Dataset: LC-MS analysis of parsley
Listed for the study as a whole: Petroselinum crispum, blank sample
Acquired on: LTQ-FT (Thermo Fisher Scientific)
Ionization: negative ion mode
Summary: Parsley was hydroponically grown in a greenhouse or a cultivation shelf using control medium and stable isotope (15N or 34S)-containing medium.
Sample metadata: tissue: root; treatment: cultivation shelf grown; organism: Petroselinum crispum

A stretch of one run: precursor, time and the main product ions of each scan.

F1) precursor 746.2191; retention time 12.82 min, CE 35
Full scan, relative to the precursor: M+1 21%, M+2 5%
403.644 = 100%, 405.499 = 22%, 567.052 = 17%, 619.097 = 69%

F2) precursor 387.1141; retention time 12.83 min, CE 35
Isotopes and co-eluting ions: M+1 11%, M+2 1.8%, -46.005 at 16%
341.187 = 100%

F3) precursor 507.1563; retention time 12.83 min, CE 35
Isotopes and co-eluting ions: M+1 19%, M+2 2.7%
147.017 = 1%, 165.025 = 100%, 460.790 = 1%

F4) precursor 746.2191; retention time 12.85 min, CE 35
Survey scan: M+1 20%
315.335 = 30%, 316.039 = 31%, 464.949 = 100%, 584.441 = 38%, 649.199 = 61%

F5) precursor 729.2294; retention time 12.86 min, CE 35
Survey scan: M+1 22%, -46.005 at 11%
385.213 = 10%, 386.929 = 43%, 545.375 = 25%, 546.700 = 21%, 606.404 = 15%, 665.428 = 100%, 666.164 = 79%, 666.868 = 6%

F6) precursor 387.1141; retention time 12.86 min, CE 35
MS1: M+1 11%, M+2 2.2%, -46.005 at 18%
341.105 = 100%

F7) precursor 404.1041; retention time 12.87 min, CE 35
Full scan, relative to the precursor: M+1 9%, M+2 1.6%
342.014 = 100%

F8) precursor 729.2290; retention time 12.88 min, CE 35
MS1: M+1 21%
342.268 = 100%

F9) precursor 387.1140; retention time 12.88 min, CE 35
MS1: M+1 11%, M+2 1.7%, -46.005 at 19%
341.134 = 100%

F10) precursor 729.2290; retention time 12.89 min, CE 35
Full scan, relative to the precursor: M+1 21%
426.119 = 100%

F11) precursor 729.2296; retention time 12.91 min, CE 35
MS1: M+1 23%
385.075 = 100%

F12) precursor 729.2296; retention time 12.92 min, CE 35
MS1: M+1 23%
388.104 = 49%, 683.379 = 100%

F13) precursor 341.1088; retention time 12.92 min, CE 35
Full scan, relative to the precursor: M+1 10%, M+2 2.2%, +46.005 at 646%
101.052 = 6%, 112.889 = 17%, 118.888 = 16%, 125.042 = 2%, 130.957 = 8%, 142.976 = 16%, 148.978 = 3%, 160.924 = 19%, 178.982 = 100%, 280.902 = 2%

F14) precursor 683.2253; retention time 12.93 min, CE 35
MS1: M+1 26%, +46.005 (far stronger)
341.202 = 100%

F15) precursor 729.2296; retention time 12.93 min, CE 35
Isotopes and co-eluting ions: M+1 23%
682.731 = 13%, 712.098 = 100%

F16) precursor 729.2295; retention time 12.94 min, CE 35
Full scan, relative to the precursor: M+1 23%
381.449 = 60%, 385.099 = 11%, 632.643 = 33%, 682.998 = 100%, 684.665 = 35%

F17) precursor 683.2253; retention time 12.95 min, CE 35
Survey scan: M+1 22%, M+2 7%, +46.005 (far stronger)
341.215 = 100%

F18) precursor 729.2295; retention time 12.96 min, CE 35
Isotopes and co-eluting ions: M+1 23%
343.993 = 77%, 600.004 = 16%, 712.411 = 100%

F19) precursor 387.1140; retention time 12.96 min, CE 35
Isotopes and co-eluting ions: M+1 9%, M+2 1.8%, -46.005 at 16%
341.170 = 12%, 342.157 = 100%

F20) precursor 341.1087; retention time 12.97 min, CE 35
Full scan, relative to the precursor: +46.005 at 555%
100.976 = 6%, 112.882 = 19%, 118.909 = 15%, 125.071 = 1%, 130.948 = 6%, 142.982 = 17%, 148.822 = 3%, 160.934 = 20%, 179.022 = 100%, 281.167 = 2%

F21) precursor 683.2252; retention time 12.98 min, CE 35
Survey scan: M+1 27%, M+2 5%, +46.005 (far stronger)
341.160 = 100%

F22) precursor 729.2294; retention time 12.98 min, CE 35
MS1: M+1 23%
324.918 = 41%, 338.230 = 39%, 712.173 = 100%

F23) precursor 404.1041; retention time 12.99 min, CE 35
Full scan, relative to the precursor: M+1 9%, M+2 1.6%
242.255 = 54%, 343.256 = 100%

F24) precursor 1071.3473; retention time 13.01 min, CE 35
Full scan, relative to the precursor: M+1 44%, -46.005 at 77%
397.693 = 64%, 839.827 = 68%, 857.858 = 41%, 1051.904 = 100%

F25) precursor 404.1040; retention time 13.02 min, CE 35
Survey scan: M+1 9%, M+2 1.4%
242.180 = 12%, 242.887 = 11%, 243.880 = 21%, 343.170 = 100%, 370.887 = 7%

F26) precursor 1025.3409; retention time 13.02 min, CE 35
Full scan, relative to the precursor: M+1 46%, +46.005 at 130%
660.661 = 100%

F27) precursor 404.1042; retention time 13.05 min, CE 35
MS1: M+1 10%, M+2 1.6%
243.600 = 100%, 341.624 = 56%, 343.256 = 87%

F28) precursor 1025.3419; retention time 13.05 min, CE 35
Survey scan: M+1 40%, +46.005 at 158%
918.928 = 100%

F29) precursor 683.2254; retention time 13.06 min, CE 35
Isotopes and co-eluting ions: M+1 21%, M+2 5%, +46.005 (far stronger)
341.130 = 100%, 342.230 = 32%

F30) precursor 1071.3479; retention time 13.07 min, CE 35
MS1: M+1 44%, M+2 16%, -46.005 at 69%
1052.323 = 100%

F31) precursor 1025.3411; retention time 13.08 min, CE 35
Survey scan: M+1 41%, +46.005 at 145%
762.331 = 100%

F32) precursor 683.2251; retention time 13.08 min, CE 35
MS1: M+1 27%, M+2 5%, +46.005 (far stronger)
341.199 = 100%, 342.137 = 97%

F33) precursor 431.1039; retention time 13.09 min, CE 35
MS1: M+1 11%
268.795 = 1%, 341.151 = 100%, 342.154 = 20%, 385.021 = 23%

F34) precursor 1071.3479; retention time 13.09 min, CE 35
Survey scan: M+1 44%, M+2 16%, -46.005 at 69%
1033.293 = 100%, 1052.069 = 15%

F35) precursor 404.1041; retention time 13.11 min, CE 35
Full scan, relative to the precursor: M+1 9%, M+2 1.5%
223.981 = 9%, 341.124 = 100%

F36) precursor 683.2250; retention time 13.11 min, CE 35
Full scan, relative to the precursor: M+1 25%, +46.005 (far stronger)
341.157 = 100%, 342.250 = 66%

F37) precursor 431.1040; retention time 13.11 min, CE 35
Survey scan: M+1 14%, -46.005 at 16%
289.186 = 10%, 341.196 = 100%, 341.901 = 11%

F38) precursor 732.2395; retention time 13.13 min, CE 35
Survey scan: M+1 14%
325.101 = 22%, 712.022 = 100%

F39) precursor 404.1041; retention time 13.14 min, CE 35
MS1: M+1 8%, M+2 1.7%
242.048 = 11%, 341.231 = 100%

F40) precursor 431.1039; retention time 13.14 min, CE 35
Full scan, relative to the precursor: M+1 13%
269.047 = 9%, 341.211 = 100%, 342.197 = 23%

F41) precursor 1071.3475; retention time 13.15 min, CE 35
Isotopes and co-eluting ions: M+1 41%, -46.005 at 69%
455.803 = 62%, 739.988 = 100%

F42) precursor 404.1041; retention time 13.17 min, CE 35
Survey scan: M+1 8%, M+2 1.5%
241.895 = 14%, 341.186 = 100%

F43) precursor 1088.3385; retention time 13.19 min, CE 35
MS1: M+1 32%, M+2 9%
515.434 = 100%

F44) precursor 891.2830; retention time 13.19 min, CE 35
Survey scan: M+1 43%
503.875 = 8%, 660.252 = 77%, 760.416 = 9%, 871.002 = 10%, 872.308 = 100%

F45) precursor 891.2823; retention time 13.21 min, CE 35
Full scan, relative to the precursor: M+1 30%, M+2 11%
760.217 = 100%, 828.341 = 20%

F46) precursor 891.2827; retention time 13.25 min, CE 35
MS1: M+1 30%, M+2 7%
324.349 = 32%, 385.033 = 100%, 386.190 = 13%, 530.172 = 25%, 546.793 = 23%, 548.397 = 26%, 660.188 = 44%, 760.390 = 31%

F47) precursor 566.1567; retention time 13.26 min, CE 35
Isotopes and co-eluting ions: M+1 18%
279.698 = 1%, 323.062 = 2%, 386.048 = 1%, 404.104 = 3%, 503.242 = 100%

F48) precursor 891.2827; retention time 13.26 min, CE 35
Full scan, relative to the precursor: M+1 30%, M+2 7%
504.340 = 64%, 659.792 = 20%, 740.057 = 33%, 829.411 = 100%, 872.010 = 40%, 873.081 = 28%

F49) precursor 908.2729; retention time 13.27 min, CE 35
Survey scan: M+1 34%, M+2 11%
404.215 = 60%, 718.284 = 100%

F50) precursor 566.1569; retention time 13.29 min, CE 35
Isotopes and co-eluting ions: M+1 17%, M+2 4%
314.065 = 1%, 323.320 = 2%, 386.308 = 1%, 503.319 = 100%

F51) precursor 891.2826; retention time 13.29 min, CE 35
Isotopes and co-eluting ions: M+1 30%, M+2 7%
666.172 = 90%, 760.167 = 100%, 829.544 = 24%, 872.515 = 60%
